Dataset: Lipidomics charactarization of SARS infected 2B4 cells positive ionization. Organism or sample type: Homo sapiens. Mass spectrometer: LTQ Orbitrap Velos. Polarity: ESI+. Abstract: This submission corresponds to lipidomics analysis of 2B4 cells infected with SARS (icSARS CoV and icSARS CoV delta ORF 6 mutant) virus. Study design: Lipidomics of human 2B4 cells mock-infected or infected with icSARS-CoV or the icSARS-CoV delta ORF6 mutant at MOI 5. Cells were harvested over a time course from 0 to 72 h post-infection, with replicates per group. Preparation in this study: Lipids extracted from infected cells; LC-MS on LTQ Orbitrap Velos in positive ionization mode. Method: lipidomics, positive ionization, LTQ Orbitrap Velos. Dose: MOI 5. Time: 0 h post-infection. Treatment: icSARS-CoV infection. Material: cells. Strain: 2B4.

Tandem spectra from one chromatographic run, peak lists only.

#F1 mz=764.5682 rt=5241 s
184.052 [20]
186.114 [10]
201.138 [18]
268.269 [15]
271.336 [10]
303.351 [7]
339.339 [7]
378.255 [15]
421.264 [6]
463.101 [12]
465.542 [11]
493.472 [47]
498.401 [6]
505.427 [13]
521.483 [25]
547.533 [12]
577.522 [7]
578.489 [8]
579.798 [11]
592.515 [6]
604.767 [7]
605.405 [10]
623.570 [100]
628.286 [11]
629.267 [17]
647.549 [9]
663.473 [11]
668.610 [7]
677.744 [8]
683.401 [8]
708.456 [8]
713.351 [9]
721.531 [12]
736.031 [9]
746.385 [23]
747.261 [25]

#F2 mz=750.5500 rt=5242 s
171.157 [4]
295.254 [2]
303.330 [2]
359.294 [12]
361.386 [18]
364.219 [100]
365.273 [5]
366.307 [4]
387.331 [45]
390.291 [50]
392.270 [19]
435.162 [3]
480.182 [3]
493.366 [4]
549.568 [4]
569.531 [2]
578.657 [3]
589.448 [3]
591.559 [6]
603.543 [3]
609.628 [19]
626.682 [7]
663.408 [3]
665.453 [3]
707.549 [3]
715.626 [4]
732.632 [35]

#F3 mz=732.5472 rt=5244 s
184.014 [100]
184.931 [5]
547.512 [2]
591.641 [14]
713.992 [3]
714.594 [3]
715.572 [13]

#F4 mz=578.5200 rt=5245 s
123.010 [11]
133.158 [10]
135.179 [8]
149.107 [9]
151.116 [8]
153.102 [8]
163.206 [15]
201.173 [8]
203.162 [8]
237.218 [8]
239.227 [53]
251.216 [10]
258.247 [8]
265.255 [100]
266.293 [99]
267.264 [14]
268.300 [12]
285.345 [12]
293.245 [10]
297.329 [13]
309.173 [8]
314.348 [13]
337.338 [18]
342.335 [21]
411.227 [12]
453.376 [19]
477.327 [17]
504.518 [35]
518.976 [11]
521.645 [8]
522.526 [13]
534.468 [9]
555.166 [11]
560.294 [24]
561.524 [31]
562.251 [8]

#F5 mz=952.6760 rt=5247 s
457.444 [7]
463.406 [8]
560.689 [8]
584.432 [9]
588.638 [12]
603.568 [9]
604.724 [11]
605.634 [24]
606.634 [10]
607.547 [13]
633.565 [11]
639.604 [17]
650.185 [8]
651.561 [13]
664.753 [5]
668.251 [5]
669.770 [12]
692.583 [52]
693.564 [16]
793.626 [7]
816.849 [23]
821.392 [14]
824.407 [10]
851.556 [11]
867.677 [54]
870.987 [15]
908.712 [5]
934.540 [21]
935.968 [100]

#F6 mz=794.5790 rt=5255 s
184.106 [50]
199.062 [13]
235.923 [5]
339.280 [4]
433.377 [4]
438.291 [9]
457.254 [15]
459.269 [25]
463.222 [6]
464.272 [8]
465.413 [7]
483.511 [5]
490.353 [3]
493.333 [3]
515.540 [4]
521.540 [44]
523.528 [100]
531.399 [3]
535.539 [18]
537.624 [11]
549.600 [35]
551.535 [12]
577.652 [9]
591.158 [3]
600.716 [3]
611.628 [4]
614.684 [6]
623.543 [3]
640.511 [3]
653.684 [79]
679.610 [4]
694.297 [3]
735.615 [48]
736.898 [6]
776.764 [9]
777.640 [5]

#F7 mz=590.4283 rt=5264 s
177.085 [3]
283.229 [2]
447.351 [2]
448.506 [2]
505.487 [2]
509.384 [4]
530.485 [3]
555.348 [2]
571.939 [2]
573.355 [100]
581.900 [6]
582.510 [3]

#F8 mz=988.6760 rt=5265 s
286.287 [20]
536.604 [12]
570.485 [36]
577.733 [17]
601.063 [19]
603.632 [13]
628.472 [16]
629.496 [25]
650.038 [15]
652.513 [16]
688.756 [33]
689.682 [57]
701.928 [23]
703.613 [6]
729.852 [16]
792.852 [23]
794.498 [13]
797.945 [15]
824.848 [15]
844.500 [19]
852.872 [32]
857.427 [47]
903.816 [100]
928.600 [22]
952.447 [33]
953.311 [28]
971.138 [9]
971.820 [19]

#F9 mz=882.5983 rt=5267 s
283.088 [13]
286.911 [46]
306.922 [6]
313.328 [9]
543.295 [8]
553.598 [8]
563.649 [12]
572.121 [9]
580.713 [19]
581.621 [16]
599.604 [37]
600.560 [38]
602.742 [8]
603.714 [15]
608.706 [8]
609.650 [17]
621.647 [14]
622.593 [100]
623.565 [39]
625.579 [15]
627.565 [6]
628.498 [7]
654.429 [8]
669.698 [7]
697.252 [6]
699.665 [6]
703.218 [6]
751.878 [6]
760.804 [9]
784.816 [9]
788.514 [7]
794.715 [8]
795.621 [26]
797.818 [12]
808.547 [7]
864.768 [7]

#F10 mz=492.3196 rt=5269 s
219.937 [2]
239.997 [3]
267.192 [2]
299.306 [2]
343.217 [3]
386.247 [2]
405.783 [4]
409.457 [5]
436.302 [26]
473.745 [6]
475.271 [100]
476.268 [4]
483.425 [19]
484.813 [3]

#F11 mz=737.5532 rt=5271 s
165.099 [6]
184.015 [9]
263.282 [100]
291.234 [4]
297.110 [5]
301.223 [4]
313.093 [5]
322.267 [5]
337.355 [6]
405.423 [8]
440.041 [7]
463.336 [9]
475.311 [16]
495.152 [5]
505.514 [6]
517.626 [4]
519.333 [7]
520.390 [13]
529.356 [9]
558.273 [7]
566.465 [12]
591.572 [12]
593.476 [8]
607.591 [7]
609.344 [4]
613.442 [18]
623.253 [9]
650.260 [5]
663.563 [7]
664.506 [6]
677.427 [7]
687.530 [6]
688.576 [6]
695.380 [5]
709.416 [4]
719.515 [8]

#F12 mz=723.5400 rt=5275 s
249.194 [9]
268.219 [3]
270.054 [6]
290.089 [8]
349.346 [4]
358.410 [2]
360.346 [6]
364.211 [10]
365.356 [7]
389.297 [4]
432.174 [2]
459.362 [2]
463.316 [3]
493.557 [3]
538.464 [3]
565.672 [4]
577.657 [10]
578.590 [3]
587.521 [2]
597.414 [18]
599.582 [100]
600.682 [11]
601.575 [2]
602.820 [3]
607.404 [4]
618.556 [7]
625.653 [12]
644.768 [3]
663.594 [11]
664.496 [13]
670.573 [2]
705.957 [23]
706.643 [14]
707.346 [4]
714.746 [8]
